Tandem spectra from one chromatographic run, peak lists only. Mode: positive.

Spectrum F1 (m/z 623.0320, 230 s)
125.992(4)
269.938(4)
287.948(4)
289.944(5)
329.958(4)
331.953(10)
351.961(8)
353.957(4)
393.970(21)
413.977(13)
415.972(12)
455.986(16)
457.982(5)
475.994(17)
477.990(28)
478.988(4)
540.006(85)
541.008(8)
558.017(28)
623.032(100)

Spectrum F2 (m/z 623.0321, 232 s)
269.938(4)
287.948(4)
289.943(6)
331.953(11)
351.959(7)
353.955(5)
393.970(19)
413.976(13)
415.972(13)
455.987(17)
457.983(6)
475.992(19)
477.989(35)
478.987(4)
540.005(92)
541.008(10)
558.016(28)
623.032(100)

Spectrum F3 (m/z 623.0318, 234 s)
125.991(4)
287.947(4)
289.943(4)
290.925(4)
291.938(5)
329.960(4)
331.954(11)
351.959(8)
353.956(4)
393.970(21)
395.965(4)
413.978(12)
415.972(11)
455.987(18)
457.984(6)
475.993(21)
477.989(38)
478.986(5)
540.007(93)
541.010(11)
558.016(31)
623.032(100)

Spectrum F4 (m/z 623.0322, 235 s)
269.937(4)
289.943(7)
290.928(5)
329.959(3)
331.954(8)
351.960(7)
353.956(5)
393.970(17)
413.977(11)
415.972(14)
455.987(16)
457.982(6)
475.993(18)
477.989(34)
478.988(4)
540.006(86)
541.010(9)
558.016(28)
559.020(4)
623.031(100)

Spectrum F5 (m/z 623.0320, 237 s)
245.936(3)
269.938(5)
287.949(4)
289.942(6)
291.938(4)
329.959(4)
331.954(11)
333.949(4)
351.961(6)
353.957(5)
373.966(4)
393.972(17)
413.976(12)
415.972(13)
455.986(18)
457.984(5)
475.993(19)
477.989(35)
478.987(5)
540.006(90)
541.010(11)
558.017(28)
623.032(100)

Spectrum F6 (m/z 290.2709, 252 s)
88.077(22)
118.086(11)
242.247(100)
243.252(17)
272.254(4)
290.271(42)

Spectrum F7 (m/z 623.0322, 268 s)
269.938(4)
287.948(4)
289.945(4)
291.937(4)
331.954(9)
333.949(4)
351.958(7)
353.957(4)
393.972(17)
413.977(12)
415.971(9)
455.988(16)
457.983(5)
475.992(18)
477.989(30)
478.988(5)
540.005(88)
541.007(10)
558.018(28)
623.032(100)

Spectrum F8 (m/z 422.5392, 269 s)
149.011(3)
167.021(3)
209.130(3)
210.135(3)
275.177(4)
292.202(8)
293.184(6)
302.189(4)
376.260(100)
377.264(28)
378.262(3)
379.264(3)
394.271(13)

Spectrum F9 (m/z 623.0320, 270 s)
269.937(4)
289.944(6)
290.927(4)
329.958(4)
331.954(9)
351.960(8)
353.955(4)
373.964(4)
393.971(20)
413.976(13)
415.972(12)
455.987(15)
457.981(6)
475.994(22)
477.988(38)
540.006(89)
541.008(12)
558.016(28)
623.032(100)

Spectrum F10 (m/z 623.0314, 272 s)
289.942(5)
331.955(8)
351.958(6)
393.970(16)
413.975(9)
415.973(11)
455.987(12)
457.985(6)
475.994(14)
477.989(33)
540.005(79)
541.010(10)
558.017(27)
623.032(100)

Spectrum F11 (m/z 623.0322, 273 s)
289.943(4)
331.953(8)
351.962(7)
393.970(16)
413.977(10)
415.972(10)
455.988(16)
457.982(4)
475.993(18)
477.989(28)
478.988(4)
540.006(76)
541.009(9)
558.017(28)
623.032(100)

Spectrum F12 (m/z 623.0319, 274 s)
289.943(5)
311.947(4)
329.959(4)
331.952(9)
351.959(6)
393.971(20)
395.968(4)
413.976(14)
415.973(12)
455.987(18)
457.984(6)
475.993(19)
477.989(33)
478.989(4)
540.006(88)
541.009(9)
558.015(30)
623.032(100)

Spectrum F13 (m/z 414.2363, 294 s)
119.086(6)
396.223(26)
414.237(100)

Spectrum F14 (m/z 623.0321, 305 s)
289.942(6)
331.953(8)
351.960(6)
353.956(4)
393.971(20)
395.965(4)
411.982(4)
413.978(12)
415.972(10)
455.987(15)
457.982(7)
475.994(17)
477.990(31)
540.006(74)
541.008(7)
558.016(22)
559.018(4)
623.032(100)

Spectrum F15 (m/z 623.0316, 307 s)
289.943(5)
291.937(4)
311.947(5)
331.954(10)
351.961(5)
373.965(4)
393.970(20)
413.978(13)
415.972(11)
455.988(22)
457.982(6)
475.994(19)
477.989(37)
540.006(90)
541.009(12)
558.017(29)
623.031(100)

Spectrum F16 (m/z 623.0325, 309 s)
289.944(5)
291.938(4)
311.946(4)
331.954(10)
351.960(8)
353.955(4)
393.971(20)
413.977(15)
415.974(13)
455.987(18)
457.984(5)
475.994(21)
477.988(34)
478.992(4)
540.006(83)
541.009(12)
558.016(34)
559.019(5)
623.033(100)

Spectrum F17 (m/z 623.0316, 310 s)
125.991(4)
287.948(4)
289.943(5)
331.955(9)
351.961(5)
353.957(4)
393.971(17)
413.976(11)
415.975(10)
455.986(17)
457.984(5)
475.993(18)
477.989(32)
478.990(5)
540.006(87)
541.010(12)
558.017(29)
623.033(100)

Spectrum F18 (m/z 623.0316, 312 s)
269.936(4)
289.945(6)
290.928(4)
331.954(9)
351.959(7)
353.955(4)
393.970(20)
413.977(12)
415.973(11)
455.989(16)
457.983(5)
475.992(19)
477.989(34)
478.986(4)
540.005(79)
541.009(12)
558.016(27)
623.031(100)

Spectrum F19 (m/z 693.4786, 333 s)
280.267(5)
549.487(45)
550.491(30)
551.504(5)
693.477(100)

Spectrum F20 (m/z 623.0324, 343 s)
289.941(6)
291.937(4)
331.953(9)
351.960(9)
353.956(5)
373.964(5)
393.970(20)
395.970(4)
413.979(13)
415.972(11)
455.987(17)
457.983(5)
475.994(21)
477.990(34)
478.991(4)
540.005(84)
541.008(11)
558.016(30)
623.032(100)

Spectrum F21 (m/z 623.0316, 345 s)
204.973(4)
269.936(5)
289.944(6)
290.927(4)
291.937(4)
329.961(4)
331.953(9)
333.950(4)
351.960(8)
353.957(5)
373.965(4)
393.970(21)
395.966(4)
413.977(14)
415.974(7)
455.988(19)
457.984(7)
475.993(24)
477.989(33)
478.983(5)
540.006(84)
541.012(10)
558.015(28)
623.032(100)

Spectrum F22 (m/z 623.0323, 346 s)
287.947(4)
289.943(7)
291.941(5)
331.954(9)
351.960(8)
373.964(5)
393.971(18)
395.967(5)
413.977(14)
415.973(12)
455.987(17)
457.987(6)
475.993(24)
477.989(38)
540.006(88)
541.007(12)
558.017(33)
559.021(4)
623.032(100)

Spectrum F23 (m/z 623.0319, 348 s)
125.992(4)
269.935(4)
287.948(4)
289.945(6)
329.957(4)
331.953(10)
351.960(8)
353.956(4)
393.971(16)
413.977(11)
415.975(12)
455.989(15)
457.982(7)
475.993(22)
477.990(32)
478.991(4)
540.005(87)
541.011(9)
558.015(30)
619.440(11)
620.443(20)
621.447(5)
623.033(100)

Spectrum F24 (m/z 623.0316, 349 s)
289.945(6)
291.938(4)
329.960(4)
331.953(9)
351.961(8)
393.969(20)
413.977(13)
415.973(10)
455.986(17)
457.982(5)
475.993(19)
477.989(32)
540.006(90)
541.009(9)
558.016(26)
619.439(7)
620.445(14)
623.032(100)

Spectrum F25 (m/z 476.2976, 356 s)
277.144(3)
418.213(7)
473.355(3)
474.287(22)
474.361(3)
476.298(100)

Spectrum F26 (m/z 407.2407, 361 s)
184.073(4)
264.269(4)
351.177(6)
405.263(13)
407.240(100)

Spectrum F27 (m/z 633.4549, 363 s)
633.165(74)
633.456(100)

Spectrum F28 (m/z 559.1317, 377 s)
91.058(1)
223.063(9)
224.066(4)
225.057(6)
226.040(4)
226.063(2)
227.041(4)
228.045(1)
282.052(1)
283.048(2)
285.009(4)
286.014(3)
287.012(4)
288.009(2)
299.062(7)
300.059(2)
301.060(6)
302.059(4)
303.055(1)
304.020(1)
355.070(3)
356.071(3)
357.072(10)
358.068(4)
359.070(1)
361.028(2)
373.097(2)
374.098(1)
559.132(100)

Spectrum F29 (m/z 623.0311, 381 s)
289.944(4)
290.929(3)
331.955(9)
351.960(5)
373.965(5)
393.971(16)
413.975(11)
415.972(11)
455.988(17)
457.983(5)
475.992(15)
477.989(31)
540.005(82)
541.009(9)
558.017(25)
623.032(100)

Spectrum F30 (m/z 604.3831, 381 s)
474.242(1)
475.248(1)
548.321(8)
549.324(1)
602.365(5)
604.382(100)

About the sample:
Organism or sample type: Escherichia coli
Mass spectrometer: impact HD
Preparation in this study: Dried culture extracted with methanol-water (4:1); UltiMate 3000 UPLC, Kinetex C18 1.7 um 50x2.1 mm column, Bruker maXis Impact Q-TOF, ESI positive mode.
Sample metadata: extract: methanol-water (4:1)
Project: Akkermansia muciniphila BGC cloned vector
